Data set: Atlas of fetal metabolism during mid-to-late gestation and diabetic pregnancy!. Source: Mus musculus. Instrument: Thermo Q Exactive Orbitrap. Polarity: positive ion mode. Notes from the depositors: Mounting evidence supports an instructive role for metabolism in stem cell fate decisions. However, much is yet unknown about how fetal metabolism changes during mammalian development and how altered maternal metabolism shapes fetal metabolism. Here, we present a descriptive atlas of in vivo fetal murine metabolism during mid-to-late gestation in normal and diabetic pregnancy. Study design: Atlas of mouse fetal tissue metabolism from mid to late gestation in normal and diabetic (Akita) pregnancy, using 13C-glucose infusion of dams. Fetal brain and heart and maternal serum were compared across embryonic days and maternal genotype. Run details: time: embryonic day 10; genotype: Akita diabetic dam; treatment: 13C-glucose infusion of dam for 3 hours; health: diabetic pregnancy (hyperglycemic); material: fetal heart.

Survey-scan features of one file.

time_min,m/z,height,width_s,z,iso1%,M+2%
16.77,117.066,5.8e3,361,-,-,-
16.77,279.094,4.8e3,72,-,-,-
16.77,157.980,4.6e3,21,-,-,-
16.77,166.087,4.1e3,126,-,-,-
16.83,444.797,3.5e4,25,-,-,-
16.83,382.797,3.0e4,21,-,-,-
16.83,606.754,2.6e4,21,-,-,-
16.83,628.736,2.4e4,21,-,-,-
16.83,338.807,2.2e4,25,-,-,-
16.83,362.812,1.4e4,21,-,-,-
16.83,644.710,1.4e4,17,-,-,-
16.83,728.692,1.4e4,17,-,-,-
16.83,404.779,1.3e4,25,-,-,-
16.83,446.795,1.2e4,25,-,-,-
16.83,398.772,1.1e4,14,-,-,-
16.83,608.752,1.0e4,17,-,-,-
16.83,812.675,8.7e3,14,-,-,-
16.83,566.735,8.6e3,14,-,-,-
16.83,690.736,8.4e3,14,-,-,-
16.83,650.718,8.2e3,14,-,-,-
16.83,384.795,8.1e3,17,-,-,-
16.83,630.735,7.9e3,14,-,-,-
16.83,344.855,6.9e3,28,-,-,-
16.83,360.830,6.8e3,18,-,-,-
16.83,238.876,6.0e3,14,-,-,-
16.83,526.717,5.8e3,17,-,-,-
16.83,198.124,5.2e3,354,-,-,-
16.83,184.074,4.7e3,93,-,-,-
16.83,99.056,4.3e3,222,-,-,-
16.89,298.814,6.1e4,21,-,-,-
16.89,360.814,4.5e4,21,-,-,-
16.89,276.832,3.2e4,21,-,-,-
16.89,232.842,1.8e4,21,-,-,-
16.89,300.812,1.8e4,21,-,-,-
16.89,338.833,1.8e4,21,-,-,-
16.89,422.815,1.6e4,17,-,-,-
16.89,460.771,1.5e4,17,-,-,-
16.89,622.728,1.3e4,14,-,-,-
16.89,376.788,1.3e4,14,-,-,-
16.89,314.788,1.2e4,14,-,-,-
16.89,522.772,1.2e4,17,-,-,-
16.89,544.753,1.2e4,17,-,-,-
16.89,278.830,8.9e3,14,-,-,-
16.89,254.865,8.3e3,14,-,-,-
16.89,516.844,7.0e3,22,-,-,-
16.89,462.769,6.9e3,14,-,-,-
16.89,304.863,6.7e3,22,-,-,-
16.89,544.716,5.4e3,17,-,-,-
16.89,115.124,4.3e3,87,-,-,-
16.95,340.831,2.0e4,28,-,-,-
16.95,238.891,1.9e4,28,-,-,-
16.95,274.859,1.5e4,22,-,-,-
16.95,172.920,1.5e4,28,-,-,-
16.95,316.816,1.3e4,25,-,-,-
16.95,250.844,1.3e4,22,-,-,-
16.95,320.837,1.1e4,21,-,-,-
16.95,422.778,1.1e4,25,-,-,-
16.95,356.806,1.0e4,22,-,-,-
16.95,438.752,7.2e3,14,-,-,-
16.95,488.748,6.6e3,18,-,-,-
16.95,528.742,6.2e3,22,-,-,-
16.95,212.853,6.0e3,14,-,-,-
16.95,610.686,5.8e3,14,-,-,-
16.95,282.881,5.7e3,14,-,-,-
16.95,342.828,5.1e3,18,-,-,-
16.95,212.912,4.5e3,14,-,-,-
17.01,218.892,2.2e4,25,-,-,-
17.01,194.878,2.1e4,25,-,-,-
17.01,300.842,1.8e4,36,-,-,-
17.01,152.921,1.7e4,25,-,-,-
17.01,196.879,1.5e4,29,-,-,-
17.01,406.804,1.1e4,32,-,-,-
17.01,174.896,9.3e3,21,-,-,-
17.01,220.890,8.4e3,21,-,-,-
17.01,266.908,7.2e3,39,-,-,-
17.01,258.853,5.4e3,25,-,-,-
17.01,472.775,5.4e3,25,-,-,-
17.01,316.869,5.2e3,18,-,-,-
17.01,218.860,4.8e3,18,-,-,-
17.01,326.854,4.8e3,15,-,-,-
17.07,234.871,3.1e4,29,-,-,-
17.07,212.178,3.0e4,72,-,-,-
17.07,156.946,2.5e4,74,-,-,-
17.07,258.885,2.0e4,32,-,-,-
17.07,137.981,2.0e4,47,-,-,-
17.07,212.106,1.7e4,50,-,-,-
17.07,153.958,1.5e4,43,-,-,-
17.07,142.027,1.3e4,51,-,-,-
17.07,390.829,9.1e3,47,-,-,-
17.07,212.082,8.7e3,39,-,-,-
17.07,200.936,8.0e3,53,-,-,-
17.07,79.041,7.7e3,340,-,-,-
17.07,394.847,7.7e3,22,-,-,-
17.07,112.932,7.3e3,39,-,-,-
17.07,260.883,6.5e3,18,-,-,-
17.07,196.939,5.6e3,29,-,-,-
17.07,118.121,5.4e3,184,-,-,-
17.07,312.026,4.6e3,18,-,-,-
17.07,356.016,4.6e3,15,-,-,-
17.07,101.072,4.3e3,62,-,-,-
17.14,202.919,4.0e4,33,1,15,24
17.14,136.947,2.6e4,44,-,-,-
17.14,234.923,1.0e4,29,-,-,-
17.14,211.958,7.0e3,44,-,-,-
17.14,235.957,5.7e3,25,-,-,-
17.14,244.909,5.5e3,26,-,-,-
17.14,138.944,5.4e3,22,-,-,-
17.14,278.912,5.4e3,25,-,-,-
17.14,242.879,4.9e3,14,-,-,-
17.14,152.924,4.9e3,22,-,-,-
17.14,290.919,4.7e3,66,-,-,-
17.14,300.894,4.5e3,22,-,-,-
17.19,218.896,4.3e4,40,-,-,-
17.19,209.069,3.7e4,80,-,-,-
17.19,178.904,3.2e4,40,-,-,-
17.19,242.911,2.3e4,36,-,-,-
17.19,284.868,2.2e4,36,-,-,-
17.19,180.905,1.8e4,36,-,-,-
17.19,158.922,1.5e4,43,-,-,-
17.19,219.930,1.4e4,51,-,-,-
17.19,312.901,8.3e3,55,-,-,-
17.19,170.971,5.3e3,14,-,-,-
17.19,454.814,5.2e3,18,-,-,-
17.19,212.941,4.9e3,18,-,-,-
17.19,220.897,4.2e3,22,-,-,-
17.26,289.935,1.0e4,40,-,-,-
17.26,378.874,9.5e3,181,-,-,-
17.26,438.840,9.2e3,184,-,-,-
17.26,212.059,9.1e3,40,-,-,-
17.26,356.890,7.9e3,62,-,-,-
17.26,434.869,6.2e3,119,-,-,-
17.26,374.854,6.0e3,72,-,-,-
17.26,484.896,5.5e3,55,-,-,-
17.26,276.887,5.1e3,55,-,-,-
17.31,292.909,1.1e4,91,-,-,-
17.31,274.937,7.7e3,101,-,-,-
17.31,250.934,7.1e3,222,-,-,-
17.31,390.878,6.8e3,62,-,-,-
17.37,180.965,7.6e3,184,-,-,-
17.37,340.042,5.9e3,152,-,-,-
17.44,142.948,3.8e4,281,-,-,-
17.44,140.972,3.5e4,336,-,-,-
17.44,268.894,2.6e4,159,-,-,-
17.44,218.949,2.4e4,332,-,-,-
17.44,234.918,2.2e4,76,-,-,-
17.44,422.865,1.1e4,312,-,-,-
17.44,186.912,7.7e3,87,-,-,-
17.44,212.140,6.7e3,26,-,-,-
17.44,524.859,4.8e3,29,-,-,-
17.44,328.911,4.8e3,69,-,-,-
17.49,120.973,5.6e4,343,-,-,-
17.49,175.119,6.7e3,133,-,-,-
17.49,244.934,4.9e3,270,-,-,-
17.56,186.945,6.9e4,343,1,12,13
17.56,202.922,6.5e4,343,-,-,-
17.56,226.937,2.9e4,134,1,12,-
17.56,164.931,2.5e4,148,-,-,-
17.56,212.131,2.4e4,91,-,-,-
17.56,220.926,9.1e3,187,-,-,-
17.56,262.939,8.5e3,332,-,-,-
17.56,226.905,4.8e3,22,-,-,-
17.56,358.919,4.3e3,40,-,-,-
17.61,228.951,1.1e4,336,-,-,-
17.61,215.077,4.9e3,232,-,-,-
17.61,238.899,4.1e3,83,-,-,-
17.68,264.934,5.0e3,138,-,-,-
17.68,284.920,4.2e3,65,-,-,-
17.74,406.888,1.0e4,270,-,-,-
17.74,184.962,9.2e3,333,-,-,-
17.74,297.703,4.3e3,26,-,-,-
17.74,164.092,4.1e3,127,-,-,-
17.80,362.898,1.0e4,305,-,-,-
17.80,122.970,7.3e3,333,-,-,-
17.80,280.912,4.9e3,145,-,-,-
17.80,424.861,4.4e3,51,-,-,-
17.86,212.106,1.8e4,58,-,-,-
17.86,212.109,8.5e3,127,-,-,-
17.86,239.933,7.0e3,325,-,-,-
17.86,462.859,4.4e3,40,-,-,-
17.92,133.098,6.4e3,181,-,-,-
17.92,114.056,5.9e3,364,-,-,-
17.92,240.919,5.5e3,322,-,-,-
17.98,458.887,5.4e3,269,-,-,-
17.98,266.915,4.0e3,51,-,-,-
18.04,174.149,4.5e3,69,-,-,-
18.10,222.922,5.5e3,166,-,-,-
18.10,113.108,4.5e3,201,-,-,-
18.16,201.973,7.2e3,322,-,-,-
18.16,212.077,6.1e3,101,-,-,-
18.16,454.870,4.2e3,148,-,-,-
18.22,212.127,2.4e4,32,-,-,-
18.22,212.012,2.0e4,21,-,-,-
18.22,212.138,1.1e4,281,-,-,-
18.22,223.955,8.7e3,322,-,-,-
18.22,147.113,4.5e3,138,-,-,-
18.28,296.927,2.7e4,339,-,-,-
18.28,212.062,2.6e4,91,-,-,-
18.28,340.916,2.2e4,343,-,-,-
18.28,79.024,6.2e3,36,-,-,-
18.28,126.078,5.6e3,54,-,-,-
